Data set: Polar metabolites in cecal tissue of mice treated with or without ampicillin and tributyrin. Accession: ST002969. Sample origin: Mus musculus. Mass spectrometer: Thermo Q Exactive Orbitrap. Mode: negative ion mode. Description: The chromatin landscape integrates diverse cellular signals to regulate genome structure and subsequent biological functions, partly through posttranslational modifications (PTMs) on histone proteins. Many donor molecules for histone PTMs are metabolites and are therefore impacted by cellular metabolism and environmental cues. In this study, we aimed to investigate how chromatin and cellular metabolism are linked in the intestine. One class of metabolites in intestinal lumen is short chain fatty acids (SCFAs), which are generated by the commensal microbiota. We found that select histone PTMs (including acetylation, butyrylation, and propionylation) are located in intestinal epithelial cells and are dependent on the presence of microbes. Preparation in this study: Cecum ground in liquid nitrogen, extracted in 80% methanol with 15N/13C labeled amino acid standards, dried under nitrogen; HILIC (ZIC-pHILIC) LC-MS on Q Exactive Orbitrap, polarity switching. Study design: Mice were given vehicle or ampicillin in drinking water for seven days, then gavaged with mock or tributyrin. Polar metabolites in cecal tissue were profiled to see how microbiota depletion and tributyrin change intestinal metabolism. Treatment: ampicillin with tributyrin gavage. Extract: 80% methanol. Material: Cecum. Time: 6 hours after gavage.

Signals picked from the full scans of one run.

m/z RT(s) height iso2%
187.072 597 5.7e4 -
209.067 599 4.5e5 -
88.997 599 3.8e5 -
181.051 599 3.1e5 -
283.078 599 1.8e5 -
84.991 599 1.1e5 -
96.970 599 9.4e4 -
209.030 599 8.5e4 -
261.079 599 7.4e4 -
61.008 601 1.1e5 -
114.936 601 1.1e5 -
136.052 603 1.9e5 -
285.094 603 1.7e5 -
205.978 603 1.6e5 -
222.098 605 3.0e5 -
289.037 605 2.2e5 -
121.030 605 1.1e5 -
276.077 605 9.5e4 -
89.045 605 9.2e4 -
288.041 605 7.6e4 -
266.089 605 6.8e4 -
143.035 605 5.1e4 -
277.073 607 1.9e5 -
88.916 607 1.8e5 -
161.065 607 1.2e5 -
89.133 607 1.2e5 -
320.116 607 8.6e4 -
220.083 607 6.6e4 -
571.040 607 8.8e4 94
65.998 608 2.0e5 -
206.049 608 7.5e4 -
461.208 609 5.8e4 -
60.977 610 8.3e4 -
648.301 611 1.7e5 -
625.298 611 8.1e4 -
89.079 612 1.8e5 -
74.025 612 1.7e5 -
288.084 612 1.2e5 -
115.021 614 3.4e5 -
242.078 616 4.3e5 -
116.035 616 2.3e5 -
114.024 616 1.4e5 -
104.044 618 1.1e5 -
89.043 618 1.1e5 -
292.140 620 3.0e5 -
132.057 622 4.4e5 -
110.036 622 3.5e5 -
92.025 622 3.5e5 -
91.031 622 2.2e5 -
151.061 622 1.8e5 -
125.036 622 1.7e5 -
199.072 622 1.5e5 -
202.109 622 1.4e5 -
249.079 622 1.2e5 -
89.046 622 7.3e4 -
499.219 622 1.2e5 -
88.915 624 1.9e5 -
135.031 624 9.0e4 -
128.960 624 5.1e4 -
89.133 625 1.3e5 -
61.008 625 9.2e4 -
637.142 626 3.3e5 8
444.181 626 6.8e4 -
391.065 627 2.9e5 -
73.030 627 1.5e5 -
318.100 627 5.1e4 -
492.186 628 3.8e5 5
669.169 628 2.0e5 12
473.130 628 8.3e4 -
566.187 628 6.1e4 -
177.077 629 2.0e5 -
78.959 629 1.8e5 -
89.080 629 8.6e4 -
297.055 629 7.9e4 -
633.296 630 3.1e5 -
443.108 630 2.6e5 3
469.208 630 1.2e5 -
217.035 631 2.0e5 -
420.128 631 1.3e5 -
500.226 631 5.7e4 -
154.058 633 5.0e5 -
250.039 633 1.3e5 -
125.001 633 7.3e4 -
375.275 633 7.1e4 -
170.997 633 7.0e4 -
244.066 633 6.7e4 -
201.052 633 6.0e4 -
279.233 633 5.9e4 -
107.036 635 4.5e5 -
351.071 635 3.0e5 -
321.091 635 2.0e5 -
145.052 635 1.7e5 -
100.041 635 1.2e5 -
237.062 635 1.2e5 -
191.002 635 9.6e4 -
135.031 635 7.3e4 -
118.041 635 6.0e4 -
209.012 635 5.6e4 -
159.067 635 5.4e4 -
643.239 635 1.3e5 7
94.981 637 2.9e5 -
209.030 637 1.6e5 -
154.051 637 7.6e4 -
222.098 637 7.5e4 -
251.059 639 7.5e4 -
165.040 639 7.0e4 -
467.193 639 1.1e5 -
152.023 641 2.7e5 -
217.083 641 2.0e5 -
88.997 641 1.4e5 -
235.082 641 8.4e4 -
136.052 641 7.4e4 -
303.060 641 6.9e4 -
65.998 641 6.3e4 -
60.977 641 6.1e4 -
196.109 641 5.0e4 -
565.121 641 3.3e5 -
132.057 643 1.9e5 -
110.036 643 1.5e5 -
92.025 643 1.2e5 -
108.020 643 1.1e5 -
107.045 643 7.8e4 -
294.993 643 7.7e4 -
99.020 643 7.7e4 -
134.036 643 7.6e4 -
66.010 643 7.4e4 -
65.014 643 7.3e4 -
172.062 643 7.0e4 -
120.057 643 6.8e4 -
133.052 643 6.7e4 -
82.030 643 6.4e4 -
95.025 643 6.1e4 -
123.056 643 6.0e4 -
124.052 643 5.6e4 -
157.052 643 5.4e4 -
362.114 643 5.2e4 -
135.031 644 5.4e4 -
341.015 644 5.3e4 -
607.132 645 1.7e5 8
466.205 645 5.9e4 -
325.042 646 1.4e5 -
72.993 646 1.4e5 -
61.008 646 6.2e4 -
565.214 647 2.6e5 6
103.999 648 9.6e4 -
128.072 648 7.1e4 -
301.056 648 6.8e4 -
275.071 648 5.1e4 -
585.056 649 1.2e5 6
89.052 652 9.1e4 -
116.929 652 5.1e4 -
526.144 652 6.0e4 8
256.086 654 3.0e5 -
229.072 654 6.7e4 -
229.083 656 3.4e5 -
72.993 656 1.5e5 -
274.112 656 1.3e5 -
88.997 656 9.8e4 -
226.996 656 6.2e4 -
249.079 656 6.0e4 -
535.110 656 1.3e5 7
146.046 658 3.3e5 -
269.046 658 5.4e4 -
238.128 658 5.1e4 -
553.193 658 1.4e5 7
162.023 660 9.3e4 -
310.119 662 2.6e5 -
308.103 662 5.8e4 -
309.100 664 1.7e5 -
178.072 664 1.4e5 -
328.045 664 1.2e5 -
266.088 664 7.1e4 -
473.109 664 6.2e4 4
83.025 665 4.2e5 -
266.124 665 3.2e5 -
66.010 665 1.2e5 -
288.072 665 1.1e5 -
68.014 665 1.0e5 -
122.036 665 9.8e4 -
107.045 665 9.6e4 -
91.030 665 9.6e4 -
121.052 665 9.6e4 -
141.067 665 8.3e4 -
268.140 665 7.8e4 -
122.086 667 3.2e5 -
169.098 667 2.6e5 -
263.161 667 2.4e5 -
120.070 667 2.3e5 -
195.051 667 1.6e5 -
264.109 667 1.0e5 -
88.997 667 6.8e4 -
182.043 667 5.4e4 -
116.035 669 4.7e5 9
149.045 669 4.3e5 8
308.135 669 1.6e5 -
201.124 669 1.5e5 -
74.025 669 1.4e5 -
72.993 669 1.2e5 -
220.083 669 1.2e5 -
134.028 669 8.9e4 -
114.936 669 8.6e4 -
118.051 669 8.6e4 -
147.067 669 7.2e4 -
181.072 669 5.7e4 -
233.087 671 9.8e4 -
251.097 671 9.0e4 -
135.030 671 7.7e4 -
190.036 673 2.9e5 -
115.040 673 1.5e5 -
204.088 673 1.1e5 -
353.126 673 1.0e5 -
293.176 673 5.1e4 -
351.110 673 5.1e4 -
241.082 675 7.3e4 -
360.127 675 6.2e4 -
163.025 677 2.6e5 -
159.030 677 1.6e5 -
226.083 677 1.1e5 -
85.004 677 8.3e4 -
170.021 679 2.8e5 -
247.093 679 2.6e5 -
112.988 679 2.0e5 -
310.097 679 1.5e5 -
184.073 679 1.2e5 -
209.030 679 1.2e5 -
129.007 679 1.0e5 -
243.124 679 8.0e4 -
299.098 679 7.8e4 -
165.040 679 6.4e4 -
124.040 679 6.1e4 -
349.100 679 5.1e4 -
394.140 679 5.0e4 -
791.387 679 1.1e5 -
459.221 679 5.3e4 -
111.009 681 2.8e5 -
196.073 681 2.7e5 -
349.002 681 1.8e5 -
395.136 681 1.7e5 -
225.007 681 1.3e5 -
226.996 681 1.3e5 -
140.986 681 9.8e4 -
320.037 681 8.7e4 -
253.093 681 8.2e4 -
265.119 681 7.5e4 -
116.929 681 7.3e4 -
220.065 681 6.8e4 -
228.993 681 5.3e4 -
287.150 681 5.2e4 -
148.033 681 5.1e4 -
393.085 681 5.1e4 -
455.086 681 8.9e4 5
577.120 681 6.8e4 8
565.177 681 5.7e4 -
72.993 683 1.8e5 -
349.125 683 1.0e5 -
376.118 683 9.7e4 -
167.002 683 7.4e4 -
135.971 683 5.5e4 -
535.110 683 1.3e5 7
493.100 683 5.0e4 -
381.121 687 2.4e5 -
185.093 688 8.4e4 -
89.053 688 5.7e4 -
125.024 688 5.6e4 -
302.052 690 3.0e5 -
320.062 690 3.0e5 -
144.067 690 5.6e4 -
319.078 690 5.0e4 -
470.152 691 7.8e4 4
176.056 692 4.5e5 -
134.049 692 2.8e5 -
196.023 692 1.0e5 -
190.072 694 6.6e4 -
338.109 694 5.7e4 -
146.082 696 4.8e5 -
148.044 696 1.6e5 -
175.025 696 8.7e4 -
220.018 696 5.8e4 -
366.109 698 4.4e5 -
143.035 698 4.2e5 -
112.023 698 1.9e5 -
131.010 698 6.8e4 -
308.074 698 5.5e4 -
715.224 698 6.4e4 14
225.062 700 3.3e5 -
278.124 700 1.8e5 -
215.033 700 1.2e5 -
131.035 702 2.8e5 -
125.024 702 6.7e4 -
95.014 702 6.3e4 -
187.072 704 2.5e5 -
126.031 704 1.9e5 -
242.052 704 1.1e5 -
127.015 704 1.1e5 -
146.961 704 8.9e4 -
135.031 704 8.8e4 -
100.004 704 8.5e4 -
187.109 704 7.9e4 -
159.078 704 5.4e4 -
174.956 706 4.1e5 -
114.989 706 1.4e5 -
130.051 706 1.4e5 -
226.966 706 1.2e5 16
326.109 706 8.4e4 -
88.997 706 8.3e4 -
104.036 706 7.3e4 -
133.051 706 6.7e4 -
116.035 708 4.4e5 -
206.046 708 4.2e5 -
144.030 708 2.1e5 -
98.025 708 2.0e5 -
74.025 708 1.9e5 -
130.984 708 1.7e5 13
159.979 708 1.4e5 -
188.093 708 1.3e5 -
186.114 708 9.2e4 -
182.013 708 9.0e4 -
89.052 708 8.4e4 -
142.051 708 7.8e4 -
114.020 708 6.4e4 -
236.005 708 5.7e4 -
338.073 708 5.5e4 -
272.959 708 5.0e4 -
453.146 708 5.3e4 5
227.067 710 4.2e5 -
273.073 710 3.5e5 -
126.020 710 1.6e5 -
254.015 710 1.3e5 -
114.936 710 1.1e5 -
139.007 710 9.2e4 -
307.084 710 6.6e4 -
265.094 710 6.5e4 -
195.044 711 1.9e5 -
114.031 711 1.3e5 -
97.005 711 1.1e5 -
225.024 711 9.9e4 -
368.125 711 5.4e4 -
196.028 711 5.2e4 -
595.131 712 2.6e5 7
122.025 713 1.4e5 -
165.034 715 3.1e5 5
369.121 715 1.9e5 -
102.020 717 1.2e5 -
176.002 717 1.1e5 -
309.100 717 6.0e4 -
549.162 718 7.3e4 4
79.957 719 5.5e4 -
307.071 721 8.9e4 -
88.997 721 5.1e4 -
544.161 722 9.9e4 -
161.009 723 4.2e5 -
106.041 723 3.8e5 -
221.973 723 1.8e5 -
173.057 723 5.9e4 -
131.071 723 5.0e4 -
244.067 725 1.2e5 -
171.066 725 9.8e4 -
107.036 725 8.0e4 -
207.068 725 7.6e4 -
189.004 725 5.7e4 -
546.254 725 1.1e5 -
338.114 727 3.3e5 -
203.067 727 2.7e5 -
217.048 727 2.1e5 -
190.094 727 1.9e5 -
265.074 727 5.7e4 -
297.036 727 5.1e4 -
117.056 727 5.0e4 -
548.193 727 9.6e4 -
463.089 727 5.6e4 6
256.094 729 3.9e5 -
362.146 729 3.5e5 -
122.976 729 1.4e5 -
248.054 729 1.3e5 -
123.902 729 1.2e5 -
219.045 729 7.3e4 -
381.085 729 6.5e4 -
366.113 729 6.2e4 -
137.987 729 5.2e4 -
607.126 729 6.7e4 13
591.151 729 6.3e4 9
570.176 729 6.2e4 7
561.202 729 5.5e4 -
244.145 731 1.3e5 -
193.035 731 1.3e5 -
170.997 731 1.1e5 -
403.146 731 7.3e4 -
565.121 731 4.9e5 7
733.234 731 8.1e4 16
777.186 731 5.6e4 29
569.156 731 5.1e4 -
171.041 733 9.0e4 -
253.093 733 8.9e4 -
264.028 733 6.3e4 -
135.031 733 6.1e4 -
587.235 733 1.7e5 7
299.098 735 1.3e5 -
295.103 735 9.8e4 -
259.130 735 6.5e4 -
443.158 735 1.1e5 -
